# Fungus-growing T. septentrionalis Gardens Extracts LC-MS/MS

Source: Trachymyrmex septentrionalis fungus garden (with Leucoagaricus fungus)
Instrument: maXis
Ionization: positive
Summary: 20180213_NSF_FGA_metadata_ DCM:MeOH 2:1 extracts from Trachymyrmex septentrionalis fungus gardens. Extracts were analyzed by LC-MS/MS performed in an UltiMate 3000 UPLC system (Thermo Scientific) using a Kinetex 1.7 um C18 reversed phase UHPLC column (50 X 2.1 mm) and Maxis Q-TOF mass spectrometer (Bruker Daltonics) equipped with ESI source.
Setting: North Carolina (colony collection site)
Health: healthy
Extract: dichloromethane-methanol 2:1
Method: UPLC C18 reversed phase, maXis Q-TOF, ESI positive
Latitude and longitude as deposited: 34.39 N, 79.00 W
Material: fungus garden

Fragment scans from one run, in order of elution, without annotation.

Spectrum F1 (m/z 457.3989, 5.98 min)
457.4016 = 100
116.0674 = 43
398.3259 = 35
380.3077 = 24
158.0796 = 17
159.0809 = 8
112.0720 = 7
399.3225 = 7
114.0513 = 7
129.0476 = 6
381.3179 = 6
101.0519 = 5
149.1297 = 5
217.1730 = 4
439.3993 = 4
117.0564 = 4
398.2576 = 4
258.1339 = 3

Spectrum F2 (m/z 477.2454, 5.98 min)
477.2506 = 100
397.2045 = 18
397.1654 = 16
393.1866 = 15
398.1990 = 12
420.3070 = 10
313.2362 = 9
321.9350 = 9
117.0978 = 9
177.0724 = 8
168.0074 = 8
331.2191 = 8
208.1154 = 8
243.0434 = 8
184.0796 = 7
206.0902 = 7
139.0031 = 7
190.1620 = 7

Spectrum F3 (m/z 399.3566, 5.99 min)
130.0851 = 100
147.1037 = 73
296.2846 = 65
129.0997 = 60
399.3555 = 36
147.0831 = 30
131.0855 = 22
277.9475 = 19
361.1293 = 18
188.9004 = 17
195.1292 = 17
141.1516 = 17
221.0118 = 17
270.2299 = 16
297.2881 = 16
129.1236 = 15
218.0815 = 15
296.2087 = 15

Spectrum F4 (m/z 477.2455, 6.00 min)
397.1685 = 100
397.2076 = 33
398.1797 = 33
106.0574 = 21
325.2568 = 20
444.2241 = 18
190.1851 = 17
185.0092 = 16
395.0776 = 16
471.2371 = 16
369.1599 = 16
394.0084 = 15
267.0590 = 15
168.0082 = 15
174.1587 = 15
269.1165 = 15
167.9852 = 14
357.1346 = 14

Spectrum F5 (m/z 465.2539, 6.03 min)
240.0902 = 100
166.0629 = 88
367.2739 = 84
152.0603 = 72
261.1632 = 72
419.1054 = 67
209.1715 = 62
233.9956 = 60
329.1489 = 60
333.0946 = 60
411.2091 = 60
422.2866 = 60
213.0854 = 58
132.9734 = 56
177.0864 = 55
349.0155 = 54
323.1585 = 53
251.1432 = 52

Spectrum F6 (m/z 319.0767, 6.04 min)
155.0597 = 100
127.0516 = 27
145.0635 = 18
128.0632 = 9
156.0628 = 8
191.0186 = 6
255.2027 = 4
129.0633 = 3
257.2343 = 3
237.2307 = 2
175.0225 = 2
133.1026 = 2
145.0988 = 2
143.0483 = 2
126.0450 = 2
147.0865 = 2
216.0670 = 2
127.0786 = 2

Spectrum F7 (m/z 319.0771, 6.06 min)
155.0614 = 100
127.0577 = 23
145.0647 = 19
156.0684 = 14
128.0613 = 13
191.0234 = 8
143.0559 = 5
156.0443 = 5
145.0961 = 4
127.0195 = 4
95.0852 = 4
126.0424 = 4
273.2352 = 3
135.0881 = 3
243.1022 = 3
317.1170 = 3
151.0631 = 3
123.1133 = 3

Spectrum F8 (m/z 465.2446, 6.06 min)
367.3255 = 100
167.0811 = 94
193.0917 = 82
319.2304 = 75
351.2099 = 75
273.1211 = 73
189.1404 = 69
158.0249 = 66
425.2034 = 66
333.2345 = 65
410.0823 = 63
444.9921 = 62
122.1003 = 61
229.0066 = 61
300.0801 = 61
367.2803 = 59
407.2795 = 59
145.0892 = 58

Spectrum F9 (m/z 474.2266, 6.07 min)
307.2357 = 100
126.0569 = 82
276.0158 = 77
225.1543 = 63
293.0427 = 37
109.0215 = 34
208.1314 = 32
207.1484 = 31
98.0531 = 28
275.0302 = 27
209.1357 = 26
248.0042 = 25
180.1363 = 23
151.0744 = 23
163.0453 = 23
411.1640 = 23
277.0064 = 22
376.1545 = 22

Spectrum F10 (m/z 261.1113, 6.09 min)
179.0271 = 100
151.0331 = 70
180.0283 = 20
152.0338 = 18
124.0171 = 17
161.0137 = 12
219.1053 = 8
199.1569 = 7
151.0970 = 7
152.0130 = 6
243.0688 = 6
161.1350 = 6
153.0259 = 6
166.9984 = 6
214.1674 = 6
109.0240 = 6
243.1159 = 6
105.0697 = 5

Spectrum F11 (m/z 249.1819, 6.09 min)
193.1231 = 100
137.0512 = 24
168.1320 = 18
146.0789 = 17
105.0697 = 16
196.1116 = 15
147.0746 = 14
194.1254 = 13
236.0154 = 13
139.0214 = 13
161.0906 = 12
192.0866 = 11
193.0863 = 11
133.0727 = 11
159.0811 = 10
178.0986 = 9
145.0680 = 9
193.8233 = 5

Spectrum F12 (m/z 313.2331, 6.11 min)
313.2337 = 100
295.0859 = 69
296.0810 = 18
296.0985 = 17
268.2526 = 17
267.0957 = 15
193.1177 = 14
241.1077 = 14
224.0381 = 12
296.1699 = 11
239.2408 = 11
224.1144 = 11
145.1026 = 11
149.0640 = 10
175.0785 = 10
217.0139 = 10
95.0762 = 10
203.1114 = 10

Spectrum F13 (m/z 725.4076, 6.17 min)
725.3991 = 100
597.7411 = 11
173.1395 = 9
259.0089 = 8
471.7176 = 7
668.6147 = 7
131.0691 = 6
497.3115 = 6
662.2155 = 6
316.9374 = 6
588.3174 = 6
426.8712 = 6
221.1351 = 6
646.3521 = 5
225.1102 = 5
698.3911 = 5
397.1638 = 5
409.1393 = 5

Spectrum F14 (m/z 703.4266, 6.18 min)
229.1423 = 100
211.1337 = 70
129.0535 = 47
111.0427 = 36
141.0853 = 28
381.1726 = 27
622.0850 = 25
175.0752 = 25
147.0652 = 23
457.2960 = 22
155.0599 = 19
538.7366 = 19
224.1545 = 18
605.4777 = 18
165.0943 = 18
137.0575 = 18
312.0748 = 17
499.2321 = 17

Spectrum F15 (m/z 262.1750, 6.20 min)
155.0603 = 100
206.1218 = 77
135.0751 = 74
163.0629 = 67
180.0898 = 67
167.0133 = 57
107.0913 = 55
151.0495 = 50
204.1397 = 47
162.0927 = 46
163.0839 = 45
138.0503 = 44
140.0618 = 42
260.1211 = 41
193.0451 = 41
180.1097 = 39
194.1094 = 35
246.1378 = 35

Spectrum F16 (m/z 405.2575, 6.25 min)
405.2623 = 100
202.0774 = 10
275.2404 = 8
327.1451 = 7
177.0966 = 6
277.1603 = 6
105.0337 = 6
291.9649 = 6
292.9229 = 6
156.1248 = 6
167.9920 = 5
337.1942 = 5
362.1076 = 5
293.1328 = 5
304.7543 = 4
352.2798 = 4
292.1339 = 3
293.0378 = 3

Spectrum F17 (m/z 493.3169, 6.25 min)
493.3142 = 100
249.0592 = 10
239.1199 = 9
216.0721 = 8
102.0940 = 8
130.0561 = 7
367.1620 = 7
229.1769 = 7
321.1686 = 7
354.2268 = 7
223.1058 = 7
395.2950 = 6
169.0537 = 6
199.0544 = 6
244.1014 = 6
333.1716 = 6
366.9321 = 6
225.0715 = 6

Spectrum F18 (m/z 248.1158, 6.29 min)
167.0009 = 100
185.0105 = 51
203.0203 = 50
221.0354 = 31
141.0277 = 17
157.0521 = 11
123.0120 = 9
171.0325 = 9
190.1580 = 9
202.9876 = 8
129.0432 = 8
187.0223 = 8
193.0676 = 7
227.9926 = 7
136.9908 = 7
155.0458 = 7
159.0270 = 7
167.0279 = 6

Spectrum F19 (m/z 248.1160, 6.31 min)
185.0128 = 100
167.0048 = 69
203.0228 = 52
221.0401 = 47
159.0327 = 27
141.0085 = 21
155.0395 = 21
141.0245 = 20
173.0476 = 20
157.0553 = 19
157.0196 = 16
201.8434 = 15
139.0022 = 15
168.0195 = 14
190.1700 = 13
208.0162 = 12
246.0948 = 12
246.1216 = 11

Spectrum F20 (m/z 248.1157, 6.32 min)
185.0052 = 100
203.0169 = 74
167.0034 = 59
141.0181 = 34
185.0380 = 28
175.0668 = 28
221.0413 = 25
190.1524 = 25
101.0705 = 23
221.0119 = 20
167.9855 = 19
204.0383 = 19
141.0835 = 18
123.0367 = 17
139.0051 = 17
166.1090 = 17
168.0037 = 17
193.1289 = 16

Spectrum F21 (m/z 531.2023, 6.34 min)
495.2254 = 100
285.1033 = 59
496.2113 = 28
413.1387 = 25
451.3065 = 23
303.1017 = 21
267.0938 = 15
185.0127 = 14
135.0316 = 13
495.1369 = 12
163.0824 = 11
146.1019 = 11
414.1472 = 11
431.1540 = 11
177.0719 = 11
327.2426 = 10
367.1775 = 10
167.0028 = 10

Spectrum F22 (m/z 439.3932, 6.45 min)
191.1039 = 100
380.3330 = 58
381.3229 = 22
439.3950 = 21
173.1066 = 19
132.0841 = 19
247.2115 = 18
265.2513 = 16
118.9948 = 15
187.9937 = 14
159.0581 = 14
358.2402 = 13
189.0419 = 13
119.0671 = 13
347.1990 = 13
162.0316 = 13
383.2154 = 13
165.1692 = 12

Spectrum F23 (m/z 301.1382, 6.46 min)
165.9787 = 100
145.0633 = 69
223.1123 = 68
117.0758 = 38
116.0648 = 26
105.0690 = 22
289.1800 = 16
121.1031 = 15
180.0926 = 15
195.0794 = 15
146.0645 = 15
122.0112 = 14
166.9822 = 14
165.0555 = 13
193.1295 = 13
119.0768 = 13
137.9835 = 13
124.0965 = 13

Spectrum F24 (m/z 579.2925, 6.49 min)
301.1439 = 100
302.1550 = 17
302.1268 = 12
301.2202 = 5
303.1389 = 3
389.7359 = 2
303.1954 = 2
124.1196 = 2
403.1118 = 2
175.0353 = 2
249.1023 = 2
175.1348 = 2
222.0018 = 2
408.2026 = 2
527.2743 = 2
333.2288 = 2
191.1435 = 2
225.1820 = 2

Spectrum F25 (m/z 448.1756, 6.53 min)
404.1900 = 100
232.0403 = 14
405.2008 = 14
273.9971 = 11
248.2150 = 11
180.1669 = 9
387.1607 = 8
167.9847 = 8
172.9347 = 8
431.3436 = 7
299.1580 = 7
210.0560 = 7
321.3035 = 7
155.0041 = 7
264.0624 = 7
150.9710 = 7
157.0050 = 7
247.2169 = 7

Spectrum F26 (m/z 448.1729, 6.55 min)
404.1888 = 100
405.1916 = 23
448.1764 = 15
406.1804 = 5
179.0104 = 5
198.1953 = 2
213.0482 = 2
232.0461 = 2
287.1501 = 2
273.1326 = 2
354.1909 = 2
248.1400 = 2
168.0182 = 2
405.1295 = 2
239.1480 = 2
283.0583 = 2
155.0186 = 2
182.0681 = 2

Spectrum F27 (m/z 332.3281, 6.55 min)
240.2672 = 100
241.2650 = 17
242.2778 = 5
241.2331 = 4
178.0621 = 3
149.0991 = 3
136.1084 = 2
240.1190 = 2
219.1401 = 2
191.1600 = 2
173.9596 = 2
119.0690 = 2
137.0023 = 2
185.1249 = 2
202.0939 = 2
240.0255 = 2
140.0253 = 2
95.0735 = 2

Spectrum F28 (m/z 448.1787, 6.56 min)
404.1838 = 100
405.1865 = 32
406.1951 = 9
179.0177 = 8
232.0401 = 6
167.9997 = 3
445.3029 = 3
164.9902 = 3
171.0636 = 3
341.2462 = 3
212.1138 = 3
163.0759 = 3
159.0429 = 3
155.0165 = 2
255.2016 = 2
193.0537 = 2
151.0714 = 2
404.3355 = 2

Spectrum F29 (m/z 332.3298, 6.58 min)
240.2860 = 100
240.2241 = 27
241.2859 = 22
167.0097 = 5
241.2209 = 5
220.8780 = 4
253.2050 = 4
241.0018 = 4
251.1640 = 4
249.0526 = 3
166.9818 = 3
330.2258 = 3
123.0774 = 3
153.0683 = 3
242.2711 = 3
145.1037 = 3
272.1623 = 3
239.0881 = 2

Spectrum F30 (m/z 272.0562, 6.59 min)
130.1636 = 100
210.0099 = 29
120.0576 = 22
253.9951 = 21
119.0480 = 20
264.0039 = 20
263.9765 = 17
110.1119 = 16
155.0377 = 15
169.9829 = 15
142.0750 = 15
236.0249 = 15
109.0630 = 14
270.1815 = 13
265.1061 = 13
172.1379 = 13
98.0974 = 12
167.9847 = 12

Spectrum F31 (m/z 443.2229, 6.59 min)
154.9999 = 100
155.0270 = 73
272.0382 = 40
382.2480 = 24
210.0834 = 18
283.9997 = 17
254.2035 = 16
119.0620 = 16
331.1366 = 15
382.1755 = 14
119.0787 = 13
109.0788 = 12
133.1047 = 12
184.0613 = 12
249.0008 = 12
315.2350 = 12
165.0847 = 11
228.0737 = 11

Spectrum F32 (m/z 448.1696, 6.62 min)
448.1646 = 100
404.1763 = 92
405.1671 = 14
405.2162 = 13
406.2054 = 10
232.0307 = 9
406.1628 = 6
350.1830 = 5
167.9986 = 5
387.4115 = 4
272.0146 = 4
179.0363 = 4
155.0132 = 4
132.0840 = 4
438.0146 = 3
175.0618 = 3
179.0086 = 3
197.0173 = 3

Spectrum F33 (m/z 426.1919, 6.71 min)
155.0132 = 100
119.0574 = 50
344.0937 = 44
272.0540 = 32
166.0612 = 28
426.1918 = 27
234.0374 = 26
262.0098 = 25
234.0164 = 24
316.0859 = 18
246.9888 = 17
345.0947 = 15
382.2224 = 13
156.0290 = 13
210.0585 = 12
157.0029 = 11
131.0333 = 11
299.0477 = 11

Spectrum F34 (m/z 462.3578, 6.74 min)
137.0569 = 100
116.0667 = 79
167.9929 = 20
359.2505 = 19
138.0625 = 14
394.2003 = 13
159.1136 = 13
131.0818 = 12
277.2158 = 11
348.2989 = 11
151.0870 = 11
177.0874 = 10
137.0910 = 10
231.0949 = 10
122.9803 = 10
347.2962 = 10
271.1801 = 9
107.0845 = 9

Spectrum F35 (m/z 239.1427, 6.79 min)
161.0927 = 100
133.0614 = 59
146.0692 = 56
105.0668 = 35
128.0538 = 20
107.0513 = 16
219.8677 = 15
139.0419 = 14
132.0587 = 13
106.0719 = 13
121.0589 = 13
129.0647 = 12
155.0521 = 12
134.0651 = 10
161.1523 = 9
176.1220 = 9
151.0235 = 9
144.1362 = 9

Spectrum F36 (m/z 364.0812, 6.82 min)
236.2011 = 100
105.0714 = 71
166.9854 = 67
364.0842 = 61
286.0311 = 53
197.0994 = 26
167.9919 = 24
218.1840 = 22
169.0982 = 20
237.2072 = 17
165.9779 = 17
103.0537 = 15
154.0762 = 14
261.0222 = 14
182.0721 = 14
361.2360 = 14
325.2101 = 13
155.1262 = 13

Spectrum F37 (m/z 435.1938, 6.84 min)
105.0342 = 100
270.0096 = 18
213.1585 = 14
139.1167 = 14
106.0258 = 13
349.6801 = 13
167.9854 = 12
433.2902 = 12
149.0030 = 11
190.0985 = 11
337.2077 = 11
141.0686 = 11
207.0473 = 11
181.0950 = 10
217.0029 = 9
377.2204 = 9
393.3289 = 9
218.1509 = 8

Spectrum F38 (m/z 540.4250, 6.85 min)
340.3176 = 100
283.2635 = 49
341.3213 = 33
123.1140 = 19
102.0882 = 16
284.2622 = 7
366.3363 = 7
300.3030 = 4
538.3942 = 4
124.1144 = 3
284.3328 = 3
368.3229 = 3
367.3551 = 2
223.0902 = 2
151.1445 = 2
342.3105 = 2
301.2980 = 2
422.4007 = 2

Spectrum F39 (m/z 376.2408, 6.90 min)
264.1325 = 100
316.2575 = 97
167.9671 = 39
204.1202 = 38
303.3759 = 35
276.1972 = 32
244.1054 = 31
191.1161 = 29
166.1213 = 27
194.1605 = 27
131.0389 = 26
166.0810 = 26
182.1248 = 26
265.0985 = 25
117.0795 = 24
199.1536 = 23
308.2170 = 23
146.0306 = 23

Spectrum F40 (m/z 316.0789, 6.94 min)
260.0196 = 100
316.0813 = 44
167.9811 = 23
166.9784 = 17
217.1538 = 16
261.0259 = 12
109.0970 = 11
185.0906 = 11
314.1886 = 11
202.1352 = 11
213.0864 = 11
179.9969 = 10
217.1099 = 10
121.0619 = 9
303.1854 = 9
273.2246 = 9
241.1598 = 9
165.9762 = 8

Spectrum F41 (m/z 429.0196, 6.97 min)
262.0359 = 100
167.9928 = 72
169.9885 = 12
263.0341 = 12
264.0252 = 12
234.0376 = 11
168.9953 = 10
179.1106 = 6
97.1042 = 6
123.0434 = 6
191.1422 = 6
159.0818 = 5
410.2469 = 5
136.0095 = 5
166.9927 = 5
311.3016 = 5
314.1725 = 5
165.0603 = 5

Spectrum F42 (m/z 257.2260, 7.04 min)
133.0993 = 100
105.0688 = 19
105.0586 = 16
145.0951 = 13
118.0783 = 12
134.1051 = 12
117.0605 = 11
107.0813 = 10
144.0861 = 10
173.1307 = 8
95.0867 = 8
156.9874 = 8
121.1027 = 8
147.1224 = 8
183.1169 = 7
106.0697 = 7
171.1258 = 7
200.1442 = 7

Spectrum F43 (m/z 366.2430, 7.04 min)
366.2386 = 100
166.9831 = 12
336.1927 = 5
197.9512 = 5
364.3655 = 3
168.9725 = 3
118.0612 = 3
266.1559 = 3
308.1808 = 3
161.0940 = 3
307.2129 = 2
325.1974 = 2
167.9857 = 2
364.3301 = 2
199.9334 = 2
292.2211 = 2
294.1586 = 2
317.2021 = 2

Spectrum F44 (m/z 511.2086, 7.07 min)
511.2097 = 100
137.0604 = 81
508.2731 = 48
109.1029 = 28
427.9604 = 25
425.9882 = 22
260.0146 = 22
385.3691 = 21
329.1749 = 20
136.0847 = 20
191.1067 = 19
190.1233 = 18
151.0979 = 18
426.8879 = 18
178.1508 = 18
205.9891 = 18
409.3410 = 18
508.1980 = 18

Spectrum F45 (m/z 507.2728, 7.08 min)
105.0697 = 100
507.2798 = 74
260.0060 = 54
259.0003 = 53
425.9883 = 41
232.0104 = 19
426.9868 = 17
145.1337 = 16
151.0732 = 15
249.1125 = 14
427.9863 = 13
505.3266 = 11
131.0850 = 11
231.0065 = 11
261.9937 = 11
119.0496 = 10
290.9651 = 10
137.0574 = 10

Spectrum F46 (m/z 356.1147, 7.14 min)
133.0669 = 100
189.1341 = 58
190.1267 = 31
115.0802 = 29
109.1008 = 22
144.0678 = 22
99.0720 = 22
256.2478 = 21
133.1368 = 21
300.0740 = 20
129.0620 = 19
335.1882 = 19
163.1108 = 18
161.0945 = 18
148.0926 = 17
147.0715 = 17
298.1181 = 17
193.0570 = 16

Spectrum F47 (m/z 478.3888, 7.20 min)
151.0734 = 100
361.3142 = 15
152.0801 = 14
227.0685 = 7
347.3069 = 5
307.1044 = 5
362.3153 = 4
379.2245 = 4
251.0394 = 3
351.2177 = 3
105.0748 = 3
108.0652 = 3
225.0568 = 3
193.0964 = 3
302.1898 = 3
149.0731 = 3
189.1103 = 3
344.0862 = 2

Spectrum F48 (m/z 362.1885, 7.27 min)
285.0952 = 100
257.1454 = 54
285.1440 = 47
151.0793 = 44
193.1186 = 38
303.0777 = 37
340.2892 = 35
257.0898 = 33
299.1534 = 32
360.3299 = 32
111.0443 = 32
166.9906 = 32
298.1837 = 31
193.0888 = 30
154.0555 = 28
312.1329 = 27
269.1360 = 27
303.1308 = 27

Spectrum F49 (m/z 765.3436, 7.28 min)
707.3952 = 100
708.3896 = 40
709.4083 = 11
362.1917 = 4
709.4734 = 4
428.2065 = 3
124.0759 = 3
707.5731 = 3
761.3290 = 3
644.2574 = 3
708.5283 = 3
131.0679 = 3
99.0779 = 3
231.0446 = 3
675.8003 = 3
762.3525 = 3
666.1529 = 3
311.3003 = 2

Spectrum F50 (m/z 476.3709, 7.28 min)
151.0735 = 100
173.1313 = 31
361.3112 = 25
152.0734 = 9
185.1339 = 7
327.2214 = 6
165.0898 = 5
131.0835 = 5
174.1307 = 4
362.3270 = 4
116.0701 = 3
139.0699 = 3
153.0891 = 3
165.1139 = 3
362.6951 = 2
107.0386 = 2
122.0693 = 2
149.0634 = 2

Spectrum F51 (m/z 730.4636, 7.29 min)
311.2887 = 100
311.3124 = 72
133.0817 = 36
144.0853 = 33
728.7876 = 32
221.1270 = 29
312.3145 = 28
312.2704 = 24
179.1278 = 21
689.0970 = 20
360.9903 = 19
124.0742 = 19
679.4692 = 19
670.4286 = 19
588.8759 = 18
371.2298 = 17
187.0896 = 17
585.3397 = 17

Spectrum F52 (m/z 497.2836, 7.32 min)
497.2853 = 100
167.0645 = 14
277.0674 = 13
196.0769 = 13
186.0747 = 12
495.2599 = 12
199.9753 = 12
226.0518 = 12
105.0607 = 11
267.1425 = 10
167.9867 = 10
214.1213 = 10
119.0817 = 10
185.0759 = 10
458.3087 = 10
138.0445 = 10
436.2940 = 10
123.0789 = 9

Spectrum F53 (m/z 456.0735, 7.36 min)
207.0130 = 100
289.0869 = 75
255.1055 = 24
154.0723 = 22
191.9942 = 21
290.1035 = 21
148.0284 = 20
180.0093 = 19
182.0205 = 19
272.0565 = 19
148.0461 = 17
291.0641 = 16
207.9953 = 16
209.0095 = 15
155.0887 = 15
154.0925 = 14
136.0406 = 14
228.0697 = 13

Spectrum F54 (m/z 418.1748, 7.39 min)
418.1687 = 100
191.1389 = 88
192.1414 = 22
252.1446 = 11
268.0658 = 11
175.1135 = 8
228.0486 = 6
240.0973 = 5
269.0631 = 5
259.1803 = 4
253.1554 = 4
416.2692 = 4
176.1039 = 3
206.0270 = 3
252.0350 = 3
193.0820 = 3
346.1867 = 3
375.3111 = 3

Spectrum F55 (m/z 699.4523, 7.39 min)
699.4587 = 100
202.1300 = 7
111.0363 = 5
97.0997 = 5
211.1262 = 5
457.2864 = 5
396.1108 = 5
447.1541 = 5
557.3551 = 5
284.2544 = 4
128.8922 = 4
696.4223 = 4
138.0205 = 4
696.4641 = 4
311.2871 = 4
206.9115 = 4
263.2348 = 4
371.2143 = 4

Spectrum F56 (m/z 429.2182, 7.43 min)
429.2160 = 100
151.0769 = 51
191.1447 = 36
105.0678 = 11
246.9936 = 11
97.0471 = 9
175.1122 = 9
329.0716 = 8
183.1154 = 7
123.0606 = 7
263.0510 = 7
109.0975 = 7
338.1435 = 7
211.0853 = 6
249.0111 = 6
333.3128 = 6
373.2189 = 6
147.1395 = 6

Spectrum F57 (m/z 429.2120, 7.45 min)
151.0747 = 100
429.2177 = 58
193.0801 = 24
191.1427 = 18
106.0747 = 15
175.0126 = 14
329.0724 = 11
333.2722 = 10
232.1243 = 9
232.1032 = 9
193.1003 = 9
369.3497 = 8
187.1510 = 8
123.1192 = 8
202.0958 = 8
253.1578 = 7
427.2956 = 7
281.2654 = 7

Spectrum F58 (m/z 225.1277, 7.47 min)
147.0717 = 100
105.0623 = 30
128.0678 = 27
192.0931 = 21
132.0584 = 21
191.0822 = 20
119.0785 = 14
131.0645 = 14
129.0650 = 14
106.0644 = 13
152.1041 = 13
133.0680 = 13
117.0771 = 12
120.1189 = 12
155.0763 = 11
104.9571 = 11
165.0660 = 11
132.9431 = 11

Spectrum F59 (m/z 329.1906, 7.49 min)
251.1435 = 100
105.0718 = 48
252.1474 = 19
173.0898 = 9
250.7174 = 7
207.0760 = 7
106.0747 = 7
233.1230 = 6
260.1259 = 5
109.1015 = 5
173.1088 = 5
195.1159 = 5
327.2613 = 5
174.1030 = 4
236.1097 = 4
327.3733 = 4
327.2165 = 4
217.1092 = 4

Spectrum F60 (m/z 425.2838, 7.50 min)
105.0718 = 100
234.0145 = 51
344.0911 = 41
262.0095 = 37
246.9943 = 25
218.9860 = 19
251.1368 = 17
299.0715 = 14
219.0027 = 13
329.1922 = 13
121.0074 = 12
258.0135 = 12
252.1402 = 11
316.0920 = 11
223.0954 = 10
316.1188 = 9
223.0405 = 9
329.0487 = 9

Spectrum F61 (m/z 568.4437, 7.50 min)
368.3484 = 100
311.3048 = 30
369.3474 = 26
123.1188 = 21
102.0902 = 18
312.2921 = 13
128.1069 = 7
329.3091 = 5
394.3671 = 5
370.3523 = 5
283.2704 = 4
129.0623 = 4
241.1591 = 4
287.1533 = 4
241.1225 = 4
326.2501 = 4
284.2017 = 3
328.2976 = 3

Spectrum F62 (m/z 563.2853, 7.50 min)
260.2556 = 100
371.3158 = 97
167.9932 = 94
99.0788 = 84
240.1412 = 78
198.1410 = 75
152.1149 = 73
471.2669 = 73
214.0844 = 71
106.0746 = 70
376.2602 = 69
117.0907 = 68
322.0762 = 68
232.0781 = 67
333.0385 = 66
393.1369 = 66
149.1265 = 65
181.1272 = 65

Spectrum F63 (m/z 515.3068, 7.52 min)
270.1059 = 100
244.2244 = 83
238.0394 = 82
499.2692 = 82
224.0981 = 81
108.0814 = 80
196.0752 = 79
210.0826 = 79
419.3437 = 79
169.9171 = 77
105.0679 = 73
312.0887 = 71
273.1068 = 69
416.2536 = 68
183.0517 = 67
270.1607 = 66
315.2823 = 66
357.2092 = 66

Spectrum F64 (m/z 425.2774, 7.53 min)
425.2805 = 100
382.3023 = 6
105.0762 = 5
382.3716 = 3
166.0703 = 2
234.0449 = 2
301.1220 = 2
234.0154 = 2
160.1146 = 2
225.1542 = 1
300.2374 = 1
261.9984 = 1
219.0228 = 1
251.1605 = 1
109.1154 = 1
333.1426 = 1
368.3081 = 1
330.2045 = 1

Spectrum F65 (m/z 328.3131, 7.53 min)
311.3033 = 100
310.3195 = 91
312.3093 = 28
251.1420 = 27
310.3672 = 22
251.1626 = 18
110.1068 = 16
95.0821 = 14
282.2960 = 13
107.0730 = 13
326.3665 = 11
109.1041 = 11
97.0995 = 11
151.1441 = 10
149.1085 = 10
111.1143 = 10
160.1222 = 10
101.0579 = 10

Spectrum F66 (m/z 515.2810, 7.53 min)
191.1447 = 100
512.3724 = 82
382.2292 = 65
189.1785 = 55
382.3063 = 55
397.2547 = 54
192.1484 = 53
368.0233 = 53
237.1678 = 51
262.1155 = 50
192.1687 = 49
447.8925 = 49
254.1452 = 46
228.1304 = 45
297.1398 = 45
327.1869 = 43
455.2566 = 42
182.0837 = 41

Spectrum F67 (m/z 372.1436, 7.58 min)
316.0836 = 100
372.1459 = 84
260.0199 = 47
191.1458 = 20
317.0947 = 16
261.0315 = 10
166.9883 = 7
167.9946 = 6
192.1446 = 6
97.1041 = 5
318.1037 = 5
162.0419 = 5
177.1201 = 4
318.0665 = 4
166.9659 = 4
203.1294 = 4
302.0686 = 4
121.0940 = 4

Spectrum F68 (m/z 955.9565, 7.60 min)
637.3066 = 100
638.3113 = 35
581.2392 = 22
639.3157 = 8
582.2332 = 7
312.2852 = 4
340.2903 = 4
583.2474 = 3
951.6113 = 2
525.1789 = 2
952.6661 = 2
319.2499 = 2
659.2997 = 2
659.2537 = 2
953.5966 = 2
952.6065 = 2
320.2075 = 2
393.0896 = 2

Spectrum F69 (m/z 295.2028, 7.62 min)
217.1542 = 100
218.1578 = 36
161.0982 = 9
201.1158 = 9
202.1367 = 8
105.0662 = 7
100.0671 = 6
279.1803 = 6
210.1230 = 6
172.0975 = 5
173.0881 = 5
267.1904 = 5
117.0700 = 5
143.0815 = 5
151.0744 = 4
184.0137 = 4
106.0692 = 4
151.1373 = 4

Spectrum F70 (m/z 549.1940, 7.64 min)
167.9928 = 100
155.0140 = 56
395.0643 = 48
228.0674 = 42
396.0617 = 29
377.0749 = 27
224.0260 = 19
184.0392 = 17
228.0344 = 15
185.0547 = 10
378.1811 = 10
184.0648 = 10
168.9971 = 9
397.0682 = 9
156.0178 = 9
396.1148 = 9
397.0222 = 9
250.0293 = 8

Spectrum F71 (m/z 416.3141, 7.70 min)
120.0733 = 100
166.0825 = 29
191.1339 = 10
121.0950 = 8
121.0785 = 8
103.0345 = 6
167.0816 = 6
131.0442 = 5
97.0964 = 4
247.2252 = 3
167.0526 = 3
192.1253 = 2
103.0554 = 2
95.0991 = 2
137.1253 = 2
109.0943 = 2
107.0421 = 2
95.0725 = 2

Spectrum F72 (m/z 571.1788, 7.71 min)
571.1714 = 100
399.0269 = 47
404.1914 = 37
404.1570 = 18
569.5405 = 17
405.1865 = 14
377.0710 = 14
404.2321 = 14
317.2397 = 12
377.0372 = 10
368.3529 = 10
405.2292 = 9
401.0345 = 8
232.0406 = 7
399.9963 = 7
406.1983 = 7
232.0208 = 7
113.0874 = 6

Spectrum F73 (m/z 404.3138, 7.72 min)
209.0802 = 100
146.1110 = 63
253.1606 = 61
107.0816 = 60
151.0941 = 56
149.1344 = 54
179.1140 = 53
154.1219 = 52
161.1121 = 52
207.1702 = 51
109.0979 = 49
233.0675 = 48
127.0909 = 46
323.1521 = 45
279.2587 = 45
171.1457 = 44
207.1325 = 44
402.1780 = 44

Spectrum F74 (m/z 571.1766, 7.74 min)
571.1766 = 100
399.0252 = 28
404.1757 = 25
569.5295 = 24
569.5641 = 22
377.0355 = 15
317.2603 = 13
379.0464 = 13
552.4905 = 12
468.2278 = 11
177.0840 = 11
404.2617 = 11
400.0570 = 9
407.1501 = 9
405.1895 = 9
552.5657 = 9
400.0412 = 8
131.0864 = 8
